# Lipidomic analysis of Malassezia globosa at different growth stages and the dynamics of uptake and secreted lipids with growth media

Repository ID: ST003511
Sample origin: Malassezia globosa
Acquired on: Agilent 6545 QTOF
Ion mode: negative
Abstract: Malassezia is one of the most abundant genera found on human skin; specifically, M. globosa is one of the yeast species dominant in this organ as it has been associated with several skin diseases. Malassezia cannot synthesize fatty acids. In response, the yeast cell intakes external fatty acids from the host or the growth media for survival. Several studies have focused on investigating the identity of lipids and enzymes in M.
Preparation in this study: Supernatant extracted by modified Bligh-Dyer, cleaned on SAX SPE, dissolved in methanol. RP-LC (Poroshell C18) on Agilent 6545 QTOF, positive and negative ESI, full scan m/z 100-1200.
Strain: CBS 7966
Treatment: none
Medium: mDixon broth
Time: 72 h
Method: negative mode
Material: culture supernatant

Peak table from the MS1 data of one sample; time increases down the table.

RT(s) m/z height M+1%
1209 509.317 9.8e2 -
1210 531.318 2.0e3 -
1210 202.019 2.0e3 -
1210 118.996 1.5e3 -
1210 490.320 8.9e2 -
1212 216.016 9.2e2 -
1212 297.154 9.7e2 -
1213 756.628 1.1e3 -
1213 247.024 9.4e2 -
1214 173.008 1.0e3 -
1215 457.303 1.0e3 -
1215 235.024 9.7e2 -
1215 144.053 1.1e3 -
1215 189.022 1.1e3 -
1216 112.007 1.3e3 -
1217 559.325 1.7e3 -
1217 248.972 1.2e3 -
1217 206.014 1.1e3 -
1217 461.330 1.3e3 -
1218 163.003 1.4e3 -
1218 175.021 1.1e3 -
1218 530.321 1.8e3 -
1218 133.010 1.6e3 -
1219 134.865 1.5e3 -
1219 503.322 9.6e2 -
1220 513.330 1.0e3 -
1221 113.003 2.1e3 -
1221 174.007 1.8e3 -
1221 162.007 1.1e3 -
1222 490.313 1.0e3 -
1222 504.322 9.7e2 -
1223 146.012 1.4e3 -
1223 312.173 1.2e3 -
1223 428.306 9.7e2 -
1223 104.997 1.8e3 -
1223 982.990 1.5e3 -
1223 558.332 9.3e2 -
1224 429.305 1.7e3 -
1224 102.005 1.2e3 -
1224 460.315 1.8e3 -
1224 104.001 1.3e3 -
1224 116.026 1.2e3 -
1224 501.322 9.0e2 -
1225 189.023 1.0e3 -
1225 415.320 1.9e3 -
1226 116.928 1.3e3 -
1226 128.002 9.3e2 -
1226 247.063 9.8e2 -
1226 149.005 9.6e2 -
1226 559.329 9.0e2 -
1227 157.014 1.7e3 -
1227 133.009 2.0e3 -
1227 461.328 1.2e3 -
1228 234.026 1.2e3 -
1228 532.320 1.0e3 -
1228 142.925 9.9e2 -
1228 1494.313 1.6e3 98
1228 297.048 1.4e3 -
1228 1379.318 1.7e3 112
1229 205.014 2.2e3 -
1229 1493.313 1.5e3 -
1229 170.834 1.3e3 -
1229 462.314 1.1e3 -
1229 413.309 1.0e3 -
1229 186.957 9.2e2 -
1230 371.067 1.5e3 -
1230 461.330 1.0e3 -
1230 593.131 9.0e2 -
1231 172.008 1.1e3 -
1231 128.999 1.1e3 -
1231 118.996 1.1e3 -
1232 255.234 1.0e3 -
1233 447.315 1.1e3 -
1234 297.046 1.0e3 -
1234 415.317 1.5e3 -
1234 1686.395 1.3e3 101
1234 474.315 1.1e3 38
1234 191.000 9.8e2 -
1234 115.001 1.4e3 -
1235 291.051 1.5e3 -
1235 166.041 9.9e2 -
1235 219.049 2.3e3 -
1235 313.079 2.2e3 33
1235 290.055 1.1e3 -
1235 232.012 1.8e3 -
1235 204.000 1.5e3 -
1235 275.056 1.1e3 -
1236 186.007 2.1e3 -
1236 261.005 1.2e3 -
1236 1685.393 9.0e2 -
1236 457.300 1.5e3 41
1236 783.564 1.4e3 -
1236 429.269 1.2e3 -
1236 946.197 1.3e3 59
1236 755.533 1.3e3 -
1236 274.060 1.2e3 -
1237 105.017 1.6e3 -
1237 218.053 1.5e3 -
1237 202.999 9.0e2 -
1237 443.318 1.0e3 -
1238 813.601 8.9e2 -
1239 139.007 1.5e3 -
1242 157.011 1.0e3 -
1243 205.015 1.5e3 -
1243 461.329 9.2e2 -
1244 294.183 8.9e2 -
1245 487.354 1.4e3 -
1245 415.319 1.3e3 -
1245 207.010 1.3e3 -
1245 175.022 9.9e2 -
1246 218.031 1.0e3 -
1246 145.049 1.2e3 -
1247 206.014 9.9e2 -
1247 607.461 9.0e2 -
1249 189.022 9.1e2 -
1250 340.205 1.0e3 -
1250 132.013 1.5e3 -
1251 326.189 1.3e3 -
1251 257.936 1.1e3 -
1251 201.022 9.4e2 -
1251 490.315 1.1e3 -
1252 157.013 1.3e3 -
1252 190.018 9.3e2 -
1252 557.368 9.3e2 -
1253 175.003 1.9e3 -
1254 234.026 9.3e2 -
1254 461.330 1.3e3 -
1254 517.318 1.3e3 -
1254 162.007 9.7e2 -
1254 503.319 1.0e3 -
1255 102.005 1.1e3 -
1255 175.873 1.0e3 -
1256 112.006 1.1e3 -
1257 172.008 1.1e3 -
1257 147.008 1.5e3 -
1257 216.017 9.2e2 -
1257 558.331 9.0e2 -
1258 531.318 1.8e3 -
1258 104.001 1.1e3 -
1259 116.026 8.9e2 -
1259 134.865 1.2e3 -
1260 312.173 9.9e2 -
1260 235.023 9.4e2 -
1260 294.183 1.1e3 -
1260 458.319 1.0e3 -
1261 129.020 1.3e3 -
1261 142.925 9.6e2 -
1262 487.353 1.5e3 -
1262 557.330 9.0e2 -
1262 146.012 1.3e3 -
1262 116.928 1.7e3 -
1263 415.322 1.4e3 -
1263 513.329 1.1e3 -
1263 556.373 1.0e3 -
1263 205.052 9.9e2 -
1264 205.015 1.8e3 -
1264 157.013 1.5e3 -
1264 156.013 1.7e3 -
1264 104.997 2.0e3 -
1265 149.005 1.0e3 -
1266 139.007 1.7e3 -
1268 224.029 9.8e2 -
1268 297.048 1.2e3 -
1269 313.079 2.0e3 -
1269 1453.337 1.7e3 -
1269 461.330 1.2e3 -
1269 186.956 9.8e2 -
1269 429.303 1.5e3 -
1269 202.019 1.5e3 -
1269 559.328 1.0e3 -
1269 104.001 1.0e3 -
1269 1761.411 1.2e3 81
1269 558.333 1.0e3 -
1270 218.929 1.6e3 -
1270 769.621 1.4e3 -
1270 1567.332 1.3e3 130
1271 559.311 9.5e2 -
1271 824.630 9.1e2 -
1271 371.067 1.2e3 -
1271 206.014 9.3e2 -
1272 462.313 1.0e3 -
1272 415.322 1.6e3 -
1273 118.996 1.1e3 -
1273 415.317 1.6e3 -
1274 248.971 1.6e3 -
1274 118.000 1.1e3 -
1274 204.997 9.7e2 -
1274 559.329 1.1e3 -
1275 516.324 2.1e3 -
1275 428.308 9.5e2 -
1275 471.382 1.7e3 -
1275 825.630 1.3e3 -
1275 235.022 1.1e3 -
1275 219.029 1.0e3 -
1275 163.003 1.1e3 -
1276 443.320 9.6e2 -
1276 472.385 9.3e2 -
1276 487.352 1.8e3 -
1277 557.371 1.0e3 -
1277 309.175 1.1e3 -
1278 501.308 1.3e3 -
1280 157.015 1.2e3 -
1280 447.317 1.3e3 -
1280 783.566 9.9e2 -
1281 232.012 2.2e3 -
1281 291.051 2.1e3 -
1281 115.001 1.7e3 -
1281 413.309 1.3e3 -
1281 161.004 9.0e2 -
1281 762.603 1.9e3 -
1281 415.309 1.0e3 -
1281 191.001 2.0e3 -
1281 218.053 1.9e3 -
1281 261.004 1.6e3 -
1281 474.316 1.6e3 38
1281 313.219 1.2e3 -
1281 607.463 1.1e3 -
1281 275.057 1.1e3 -
1281 509.316 9.6e2 -
1282 313.079 1.9e3 32
1282 1454.336 1.3e3 124
1282 444.322 1.1e3 -
1282 274.060 1.0e3 -
1282 114.005 9.9e2 -
1282 414.311 9.2e2 -
1282 456.303 2.3e3 -
1282 461.330 1.6e3 -
1282 290.055 1.5e3 -
1282 453.291 1.5e3 38
1282 297.048 1.5e3 -
1282 428.271 1.4e3 -
1282 132.867 1.3e3 -
1282 813.601 1.1e3 -
1282 763.603 1.1e3 -
1282 202.002 1.1e3 -
1282 104.021 9.4e2 -
1282 105.017 2.1e3 -
1282 527.449 1.8e3 33
1282 501.362 1.3e3 -
1282 430.271 1.2e3 -
1283 204.000 1.9e3 -
1283 416.326 1.8e3 -
1283 447.314 1.6e3 37
1283 487.363 1.2e3 -
1283 446.320 1.2e3 -
1283 233.009 2.2e3 -
1283 260.008 1.1e3 -
1283 399.312 1.1e3 -
1283 458.315 2.3e3 -
1283 186.007 2.2e3 -
1283 145.049 1.4e3 -
1283 418.326 1.2e3 -
1284 415.322 2.0e3 -
1284 755.534 9.5e2 -
1285 415.318 1.6e3 -
1285 305.047 9.6e2 -
1285 134.865 1.3e3 -
1286 204.018 1.3e3 -
1286 134.894 1.3e3 -
1287 144.052 1.0e3 -
1288 234.026 1.0e3 -
1288 415.323 9.5e2 -
1288 247.062 9.1e2 -
1288 206.014 9.0e2 -
1290 756.627 1.1e3 -
1291 157.011 1.2e3 -
1292 202.999 9.0e2 -
1292 461.334 8.9e2 -
1293 156.014 1.3e3 -
1293 147.009 1.3e3 -
1293 128.999 1.5e3 -
1294 170.833 9.1e2 -
1295 157.014 1.4e3 -
1295 335.012 1.1e3 -
1295 490.321 9.9e2 -
1296 162.007 1.1e3 -
1296 559.326 9.7e2 -
1297 458.317 1.0e3 -
1298 461.331 1.0e3 -
1298 205.014 1.6e3 -
1298 558.316 8.9e2 -
1301 157.013 1.1e3 -
1301 313.079 1.8e3 -
1302 165.041 2.1e3 -
1303 203.016 1.3e3 -
1303 175.003 1.6e3 -
1303 207.010 1.3e3 -
1305 309.174 1.1e3 -
1305 143.901 2.0e3 -
1305 146.012 1.6e3 -
1305 542.319 1.2e3 -
1306 461.329 1.3e3 -
1306 429.268 1.1e3 -
1306 294.183 9.8e2 -
1307 725.643 1.0e3 -
1307 223.029 1.9e3 -
1308 415.318 1.6e3 -
1308 1644.352 1.7e3 -
1308 1641.351 1.6e3 -
1308 593.132 9.3e2 -
1309 297.048 1.3e3 -
1309 1527.353 2.1e3 138
1309 1645.347 1.4e3 60
1309 1531.354 2.4e3 52
1309 1642.350 2.1e3 101
1309 1033.919 9.8e2 -
1310 490.315 1.1e3 -
1310 312.173 1.0e3 -
1311 102.005 1.2e3 -
1311 116.025 9.5e2 -
1311 825.630 1.4e3 -
1311 186.957 1.0e3 -
1311 557.369 8.9e2 -
1312 265.149 1.4e3 -
1312 104.001 1.1e3 -
1312 531.318 1.7e3 -
1313 128.001 1.1e3 -
1314 248.971 1.2e3 -
1314 218.032 9.1e2 -
1315 157.013 1.4e3 -
1315 174.007 1.2e3 -
1316 206.014 1.1e3 -
1316 559.329 1.0e3 -
1316 503.320 9.1e2 -
1316 513.328 1.1e3 -
1316 189.022 9.0e2 -
1318 190.019 1.7e3 -
1318 558.316 1.1e3 -
1318 531.315 1.3e3 -
1319 163.003 1.0e3 -
1320 144.053 9.5e2 -
1322 340.205 1.0e3 -
1322 115.001 1.7e3 -
1322 444.354 9.0e2 -
1322 461.329 1.5e3 -
1322 313.080 1.4e3 -
1322 783.564 1.1e3 -
1323 509.317 1.8e3 44
1323 133.010 1.5e3 -
1323 415.308 1.6e3 -
1323 371.067 1.4e3 -
1323 460.334 1.4e3 -
1323 1527.355 1.2e3 -
1323 145.049 2.3e3 -
1323 566.383 2.1e3 -
1323 472.317 1.9e3 -
1323 232.013 1.7e3 -
1323 240.062 1.0e3 -
1323 567.378 9.0e2 -
1323 755.533 9.0e2 64
1324 290.055 2.1e3 -
1324 446.320 1.6e3 -
1324 1531.353 1.6e3 77
1324 487.363 1.6e3 -
1324 157.012 1.3e3 -
1324 412.313 1.1e3 -
1324 274.060 1.1e3 -
1324 813.601 1.1e3 -
1324 260.008 1.1e3 -
1324 202.999 1.0e3 -
1324 224.029 1.0e3 -
1324 313.079 2.3e3 -
1324 1528.357 1.9e3 117
1324 452.296 1.7e3 -
1324 313.219 1.5e3 -
1324 431.301 1.2e3 -
1324 814.605 1.1e3 -
1324 272.985 9.0e2 -
1324 105.017 2.1e3 -
1324 233.009 2.0e3 -
1324 500.365 2.0e3 -
1324 191.000 1.6e3 -
1324 261.004 1.6e3 -
1324 607.461 1.2e3 -
1324 713.622 1.2e3 48
1324 247.062 1.1e3 -
1324 231.015 1.1e3 -
1324 201.056 1.0e3 -
1324 289.059 9.5e2 -
1325 413.309 1.7e3 -
1325 275.057 1.6e3 -
1325 414.311 1.1e3 -
1325 502.365 1.0e3 -
1325 186.007 2.1e3 -
1325 297.048 1.9e3 -
1325 298.049 1.0e3 -
1325 304.051 9.2e2 -
1325 447.314 2.0e3 -
1325 399.294 1.5e3 -
1325 529.463 1.4e3 -
1325 305.049 1.1e3 -
1325 1455.334 1.1e3 49
1325 528.453 9.5e2 -
1326 415.323 2.2e3 -
1326 453.291 1.6e3 -
1326 205.052 1.4e3 -
1326 429.303 1.6e3 -
1326 399.313 1.2e3 -
1326 454.292 1.1e3 -
1326 416.325 1.9e3 -
